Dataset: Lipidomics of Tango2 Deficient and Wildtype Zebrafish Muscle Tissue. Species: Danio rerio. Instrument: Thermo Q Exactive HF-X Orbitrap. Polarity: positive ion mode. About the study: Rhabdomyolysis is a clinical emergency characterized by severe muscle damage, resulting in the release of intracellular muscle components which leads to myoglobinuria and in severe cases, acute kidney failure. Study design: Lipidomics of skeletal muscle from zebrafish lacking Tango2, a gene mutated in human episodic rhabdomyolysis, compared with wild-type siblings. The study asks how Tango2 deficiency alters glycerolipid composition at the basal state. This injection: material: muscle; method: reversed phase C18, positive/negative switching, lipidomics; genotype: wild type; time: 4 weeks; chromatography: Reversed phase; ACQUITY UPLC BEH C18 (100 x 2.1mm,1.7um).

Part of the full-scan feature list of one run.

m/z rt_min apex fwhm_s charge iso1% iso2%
1028.920 16.34 6.0e6 13 - - -
1850.712 16.34 5.6e6 20 1 78 -
1825.703 16.34 5.0e6 5 - - -
1823.696 16.34 4.8e6 5 - - -
645.582 16.37 3.6e7 12 - - -
967.810 16.37 2.4e7 12 1 59 24
1025.929 16.37 1.9e7 25 1 45 -
565.556 16.37 1.5e7 8 1 45 -
1002.903 16.37 1.4e7 12 1 66 -
889.806 16.37 1.2e7 28 - - -
993.825 16.37 1.0e7 11 1 69 39
915.779 16.37 1.0e7 8 1 69 -
701.647 16.37 9.6e6 16 - - -
593.586 16.37 8.2e6 8 1 51 -
741.676 16.37 4.4e6 12 - - -
537.523 16.37 4.3e6 7 - - -
1074.943 16.39 7.1e6 12 1 85 -
645.630 16.39 5.7e6 98 - - -
703.660 16.43 1.6e7 11 1 49 17
1048.928 16.45 4.8e7 9 1 82 42
1043.939 16.45 4.6e6 16 - - -
677.644 16.48 3.7e7 13 1 46 12
1096.919 16.48 1.6e7 19 1 96 41
1005.880 16.48 7.1e6 13 - - -
1027.867 16.48 6.8e6 8 1 73 -
721.614 16.48 5.9e6 5 - - -
991.865 16.50 2.6e7 21 - - -
713.645 16.50 2.1e7 20 1 58 -
868.741 16.50 2.0e7 106 - - -
715.660 16.50 2.0e7 16 1 48 -
384.326 16.50 7.9e6 106 - - -
282.279 16.50 4.4e6 105 - - -
981.825 16.52 3.3e7 13 1 68 27
1016.919 16.52 2.6e7 13 1 60 23
943.867 16.52 1.4e7 12 - - -
1070.904 16.52 1.3e7 17 1 76 40
1877.742 16.54 7.1e6 9 1 137 95
1882.698 16.54 4.5e6 7 1 132 86
1004.955 16.54 4.5e6 11 - - -
689.643 16.57 9.3e7 13 1 51 -
955.809 16.57 3.8e7 9 1 63 29
990.905 16.57 2.9e7 8 1 49 19
1851.728 16.57 1.2e7 5 1 108 70
924.868 16.57 1.1e7 9 1 41 -
917.850 16.57 1.1e7 7 - - -
1856.680 16.57 5.6e6 5 1 97 73
397.368 16.57 4.4e6 8 - - -
1007.840 16.59 1.2e7 17 1 70 32
1042.933 16.59 6.9e6 21 - - -
1826.722 16.59 6.2e6 5 - - -
913.820 16.61 4.5e7 8 1 72 28
1088.959 16.61 1.7e7 11 1 83 -
929.793 16.61 1.4e7 8 1 63 -
897.845 16.61 7.2e6 7 1 49 -
681.651 16.61 7.1e6 114 - - -
743.691 16.61 6.2e6 19 1 53 -
946.789 16.61 4.6e6 62 - - -
920.772 16.63 1.1e7 64 1 55 -
851.714 16.63 4.8e6 122 - - -
1062.944 16.68 4.6e7 11 1 78 -
717.676 16.68 2.1e7 11 1 55 15
1017.876 16.68 7.8e6 11 1 78 -
739.661 16.70 6.1e6 13 1 61 -
727.660 16.70 5.2e6 9 1 61 -
1044.892 16.70 4.8e6 15 1 84 -
1036.928 16.72 8.1e7 8 1 76 -
691.660 16.72 3.5e7 8 1 46 13
701.645 16.72 1.9e7 17 1 54 -
667.614 16.72 1.0e7 112 - - -
1153.012 16.72 7.1e6 11 1 85 41
1041.882 16.72 6.4e6 7 - - -
735.628 16.72 5.0e6 5 - - -
1041.950 16.72 4.4e6 19 - - -
995.841 16.75 1.1e7 15 1 68 34
1126.997 16.75 1.0e7 11 1 75 34
918.757 16.75 6.3e6 87 - - -
979.866 16.77 2.7e7 15 1 70 32
1030.933 16.77 7.9e6 13 - - -
647.635 16.79 6.8e6 12 1 39 -
1000.928 16.81 9.4e7 15 1 71 32
953.851 16.81 6.0e7 9 1 69 29
969.825 16.81 2.2e7 9 1 67 29
1004.920 16.81 2.0e7 9 1 63 23
703.660 16.81 1.7e7 13 1 55 -
368.425 16.83 7.7e6 90 - - -
1031.942 16.83 5.3e6 13 - - -
1100.984 16.83 4.1e6 16 1 79 65
621.582 16.86 5.6e7 9 1 44 11
927.836 16.86 3.3e7 8 - - -
1064.957 16.86 2.6e7 21 1 73 -
665.599 16.86 1.5e7 108 1 50 -
943.809 16.86 1.2e7 8 1 61 -
978.914 16.86 1.1e7 9 1 48 -
621.617 16.86 8.7e6 8 1 44 -
593.588 16.86 6.1e6 8 - - -
769.708 16.86 4.9e6 8 - - -
1026.944 16.88 2.5e7 23 1 72 -
595.473 16.88 9.0e6 83 - - -
731.692 16.88 5.2e6 12 1 58 -
875.715 16.88 5.0e6 108 1 58 -
